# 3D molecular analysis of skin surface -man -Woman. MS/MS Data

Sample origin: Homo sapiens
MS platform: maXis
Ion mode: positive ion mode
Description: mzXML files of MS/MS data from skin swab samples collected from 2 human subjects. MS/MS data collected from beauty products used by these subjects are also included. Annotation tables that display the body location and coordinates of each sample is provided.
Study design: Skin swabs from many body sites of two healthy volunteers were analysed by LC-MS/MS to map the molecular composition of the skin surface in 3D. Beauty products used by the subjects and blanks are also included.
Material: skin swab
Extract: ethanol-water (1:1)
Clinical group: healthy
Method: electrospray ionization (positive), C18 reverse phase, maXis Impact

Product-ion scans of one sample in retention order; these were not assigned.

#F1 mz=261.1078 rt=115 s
261.1107 = 999
166.9716 = 518
214.7841 = 469
245.0993 = 456
209.0475 = 308
143.8289 = 123

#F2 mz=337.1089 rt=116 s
294.2208 = 999
335.2428 = 830
225.1054 = 792
275.1952 = 679
303.2853 = 622
131.0003 = 471
307.8849 = 302
264.1291 = 94

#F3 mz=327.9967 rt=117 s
286.2855 = 999
285.2793 = 485
267.2731 = 376
246.8693 = 362
185.0670 = 326
209.0820 = 311
263.0014 = 311
296.0124 = 311
170.7945 = 282
308.3041 = 282
215.0584 = 268
266.9345 = 232
267.2077 = 232
303.2715 = 232
183.9666 = 217
287.2874 = 210
219.0699 = 203
326.1762 = 195
325.1634 = 159
267.1589 = 145
281.0637 = 109
285.3173 = 101
245.2739 = 43
230.8999 = 36

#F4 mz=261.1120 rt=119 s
163.0752 = 999
132.1018 = 948
244.9872 = 795
198.1207 = 728
143.1068 = 694
210.1107 = 694
154.0289 = 677
259.0622 = 677
151.0056 = 660
147.1177 = 610
199.0575 = 440
126.0946 = 423
244.0411 = 203

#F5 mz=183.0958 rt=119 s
183.0981 = 999
141.9560 = 843
97.9690 = 548
165.0867 = 385
167.1003 = 326
176.9776 = 303
98.9710 = 281
98.9552 = 274
142.9638 = 266
179.9823 = 266
130.8727 = 229
159.9715 = 229

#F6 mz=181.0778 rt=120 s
159.9682 = 999
114.1232 = 592
137.0972 = 495
140.9623 = 495
141.9544 = 475
146.9729 = 475
139.9622 = 446
102.0016 = 427
181.0792 = 427
97.9688 = 388
79.8707 = 378
107.0723 = 369
156.1387 = 369

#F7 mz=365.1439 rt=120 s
178.0888 = 999
281.1437 = 980
356.9341 = 884
183.1011 = 845
330.9021 = 845
212.1379 = 711
145.8121 = 672
235.9139 = 576
304.9131 = 538
233.9645 = 500
185.0967 = 269
254.8604 = 192
115.0030 = 115
352.0139 = 115

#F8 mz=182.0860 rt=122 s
141.9576 = 999
159.9693 = 457
124.0536 = 355
97.9659 = 331
140.9460 = 283
165.0946 = 271
139.9609 = 259
129.0577 = 247
156.1334 = 247
125.9875 = 187
113.9618 = 175
76.9541 = 72

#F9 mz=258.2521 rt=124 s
258.2509 = 999
187.1687 = 856
133.1022 = 799
163.0702 = 785
231.0573 = 742
149.1316 = 614
103.0698 = 571
169.9788 = 528
219.9339 = 500
226.1462 = 428
168.1414 = 414
213.2570 = 71

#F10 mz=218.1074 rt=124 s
218.1100 = 999
176.9274 = 816
187.0870 = 566
201.0761 = 533
168.9838 = 433

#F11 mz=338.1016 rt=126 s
200.0838 = 999
244.2152 = 979
281.1103 = 979
181.0787 = 938
321.0990 = 918
182.9718 = 898
213.0782 = 856
196.0893 = 836
276.0741 = 836
294.2378 = 795
167.0257 = 775
304.9096 = 754
166.9871 = 714
151.0031 = 693
286.0304 = 673
299.0438 = 673
336.1873 = 571
218.7871 = 122

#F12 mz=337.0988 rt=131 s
337.1012 = 999
267.2921 = 293
208.8779 = 238
306.7263 = 225
278.1845 = 215
143.8838 = 192
241.0435 = 192
279.0317 = 188
174.0822 = 183
179.0648 = 170
205.8796 = 170
223.0498 = 151
295.0473 = 133
226.9997 = 27
